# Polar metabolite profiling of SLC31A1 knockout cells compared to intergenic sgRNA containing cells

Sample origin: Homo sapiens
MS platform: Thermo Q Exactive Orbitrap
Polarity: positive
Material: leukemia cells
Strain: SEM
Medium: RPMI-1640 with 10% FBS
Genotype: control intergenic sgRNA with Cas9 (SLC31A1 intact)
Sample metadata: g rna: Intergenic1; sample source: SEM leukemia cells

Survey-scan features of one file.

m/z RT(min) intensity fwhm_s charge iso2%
215.016 10.11 2.2e5 7 - -
184.027 10.11 1.9e5 12 - -
322.017 10.11 1.5e5 23 - -
506.014 10.11 1.2e5 10 - -
142.086 10.11 1.1e5 7 - -
132.065 10.13 3.9e5 57 - -
241.154 10.13 3.1e5 478 - -
100.039 10.13 2.2e5 32 - -
261.071 10.13 2.1e5 10 - -
275.087 10.13 2.0e5 10 - -
602.026 10.13 1.5e5 13 - -
72.044 10.13 1.3e5 6 - -
227.066 10.13 1.1e5 12 - -
164.055 10.15 5.7e5 21 - -
200.055 10.15 3.5e5 65 - -
207.124 10.15 1.7e5 154 - -
125.107 10.15 1.5e5 27 - -
328.125 10.15 1.3e5 9 - -
393.102 10.15 1.3e5 22 - -
549.033 10.15 1.1e5 8 - -
216.985 10.15 1.1e5 6 - -
321.053 10.17 1.0e6 14 1 -
293.097 10.17 8.2e5 10 1 -
271.103 10.17 3.5e5 12 - -
448.047 10.17 1.9e5 12 - -
150.027 10.17 1.3e5 12 - -
416.001 10.17 1.2e5 57 - -
489.114 10.18 5.4e5 10 1 -
450.018 10.18 2.5e5 13 - -
227.102 10.18 1.4e5 9 - -
224.128 10.18 1.1e5 41 - -
134.081 10.18 1.1e5 8 - -
189.087 10.18 1.1e5 35 - -
489.187 10.18 1.1e5 6 - -
307.113 10.18 1.1e5 13 - -
250.051 10.20 7.4e5 36 - -
277.150 10.20 2.8e5 13 - -
301.053 10.20 2.3e5 15 - -
287.158 10.20 1.5e5 8 - -
289.102 10.20 1.5e5 10 - -
187.071 10.20 1.3e5 15 - -
300.006 10.20 1.2e5 6 - -
226.038 10.20 1.1e5 16 - -
131.107 10.22 1.9e5 23 - -
243.965 10.22 1.7e5 8 - -
99.055 10.22 1.5e5 39 - -
225.123 10.22 1.3e5 50 - -
303.082 10.22 1.2e5 14 - -
236.072 10.22 1.0e5 9 - -
259.092 10.24 2.1e5 12 - -
681.481 10.24 1.1e5 43 - -
296.064 10.26 3.4e5 10 - -
72.044 10.26 1.9e5 19 - -
275.135 10.26 1.3e5 10 - -
251.054 10.26 1.3e5 8 - -
205.082 10.28 3.5e5 12 - -
188.052 10.28 2.8e5 14 - -
631.073 10.28 1.6e5 15 - -
184.052 10.28 1.6e5 7 - -
212.043 10.28 1.6e5 7 - -
210.035 10.28 1.4e5 10 - -
172.097 10.28 1.2e5 255 - -
211.169 10.28 1.1e5 27 - -
138.055 10.30 8.9e5 13 - -
167.068 10.30 3.2e5 13 - -
270.044 10.30 3.1e5 19 - -
365.105 10.30 2.4e5 23 - -
252.048 10.30 1.8e5 22 - -
422.035 10.30 1.8e5 13 - -
111.055 10.30 1.6e5 44 - -
126.055 10.30 1.5e5 28 - -
773.149 10.30 1.5e5 7 - -
212.179 10.30 1.3e5 16 - -
292.026 10.30 1.3e5 13 - -
303.177 10.30 1.1e5 10 - -
263.087 10.32 9.6e5 17 - -
757.086 10.32 3.3e5 14 1 -
232.081 10.32 2.9e5 56 - -
405.008 10.32 2.8e5 12 - -
652.051 10.32 2.7e5 13 - -
663.452 10.32 2.1e5 189 - -
615.152 10.32 1.9e5 10 - -
625.113 10.32 1.7e5 13 - -
170.117 10.32 1.1e5 254 - -
630.070 10.34 6.5e5 13 - -
166.078 10.34 5.1e5 15 - -
166.077 10.34 3.1e5 23 - -
166.013 10.34 2.3e5 16 - -
139.050 10.34 2.1e5 169 - -
73.065 10.34 2.0e5 251 - -
324.059 10.34 1.9e5 10 - -
166.080 10.34 1.6e5 10 - -
426.990 10.34 1.4e5 14 - -
377.158 10.34 1.1e5 10 - -
214.071 10.36 3.0e5 58 - -
167.045 10.36 1.8e5 13 - -
117.066 10.36 1.8e5 25 - -
238.092 10.36 1.7e5 27 - -
168.065 10.36 1.2e5 23 - -
185.056 10.38 1.1e6 9 1 -
320.108 10.38 1.4e5 14 - -
205.090 10.38 1.1e5 14 - -
245.077 10.40 6.7e5 13 - -
215.066 10.42 2.3e5 20 - -
148.054 10.42 1.2e5 19 - -
215.055 10.44 3.4e5 13 - -
231.069 10.44 2.9e5 20 - -
167.034 10.44 1.3e5 20 - -
149.060 10.44 1.3e5 240 - -
148.056 10.44 1.1e5 9 - -
156.987 10.44 1.1e5 13 - -
233.066 10.45 3.2e5 10 - -
218.066 10.45 2.5e5 42 - -
257.149 10.45 2.2e5 171 - -
347.097 10.45 1.5e5 13 - -
194.045 10.45 1.3e5 30 - -
282.058 10.45 1.2e5 24 - -
145.986 10.45 1.1e5 43 - -
276.119 10.47 5.2e5 13 - -
255.008 10.47 2.2e5 14 - -
174.998 10.47 1.8e5 16 - -
222.051 10.47 1.5e5 9 - -
403.084 10.47 1.2e5 31 - -
235.056 10.47 1.0e5 9 - -
304.066 10.47 1.0e5 14 - -
307.063 10.49 2.0e5 17 - -
262.151 10.49 1.8e5 9 - -
201.087 10.49 1.5e5 37 - -
244.081 10.51 5.7e5 104 1 -
242.066 10.51 2.9e5 22 - -
257.077 10.51 2.9e5 12 - -
317.047 10.51 2.9e5 14 - -
191.066 10.51 2.7e5 19 - -
212.056 10.51 2.7e5 24 - -
415.009 10.51 2.0e5 478 - -
272.076 10.51 1.9e5 31 - -
269.027 10.51 1.3e5 12 - -
247.044 10.51 1.2e5 7 - -
347.167 10.51 1.2e5 10 - -
297.060 10.51 1.2e5 13 - -
233.027 10.53 4.3e5 14 - -
277.139 10.53 2.7e5 9 - -
235.092 10.53 2.6e5 21 - -
233.076 10.53 2.0e5 53 - -
830.421 10.53 1.6e5 9 - -
174.040 10.53 1.2e5 26 - -
158.081 10.53 1.1e5 176 - -
173.044 10.53 1.1e5 15 - -
248.076 10.55 1.1e6 9 1 -
134.118 10.55 8.6e5 19 1 -
270.058 10.55 3.7e5 12 - -
271.027 10.55 3.1e5 10 - -
184.006 10.55 2.5e5 15 - -
275.037 10.55 2.0e5 29 - -
224.076 10.55 1.6e5 26 - -
868.134 10.55 1.4e5 9 - -
210.061 10.57 4.5e5 14 - -
192.050 10.57 3.2e5 19 - -
254.087 10.57 3.2e5 28 - -
187.071 10.57 2.6e5 10 - -
241.031 10.57 1.9e5 19 - -
289.053 10.57 1.9e5 10 - -
154.086 10.57 1.7e5 215 - -
190.050 10.57 1.6e5 480 - -
212.081 10.57 1.3e5 17 - -
172.152 10.57 1.3e5 464 - -
312.092 10.57 1.2e5 14 - -
78.055 10.57 1.2e5 39 - -
74.060 10.57 1.1e5 89 - -
190.107 10.59 8.1e5 428 - -
337.087 10.59 7.7e5 10 - -
146.980 10.59 6.7e5 85 - -
284.097 10.59 4.2e5 12 - -
206.066 10.59 3.1e5 21 - -
264.071 10.59 2.4e5 37 - -
766.543 10.59 2.0e5 16 - -
248.042 10.59 1.4e5 10 - -
112.039 10.59 1.3e5 44 - -
332.097 10.59 1.2e5 22 - -
227.102 10.59 1.0e5 196 - -
86.060 10.61 6.5e5 260 - -
251.041 10.61 2.5e5 9 - -
246.985 10.61 2.5e5 10 - -
232.140 10.61 2.2e5 17 - -
365.068 10.61 2.0e5 19 - -
252.992 10.61 1.7e5 13 - -
439.019 10.61 1.6e5 9 - -
189.123 10.61 1.3e5 53 - -
216.098 10.61 1.2e5 13 - -
290.087 10.61 1.1e5 44 - -
296.097 10.61 1.1e5 73 - -
442.098 10.61 1.1e5 9 - -
209.003 10.63 5.1e5 14 - -
291.082 10.63 2.6e5 14 - -
712.293 10.63 1.5e5 10 - -
226.055 10.63 1.4e5 8 - -
274.974 10.63 1.4e5 14 - -
342.102 10.63 1.3e5 16 - -
414.076 10.63 1.3e5 10 - -
187.021 10.63 1.2e5 7 - -
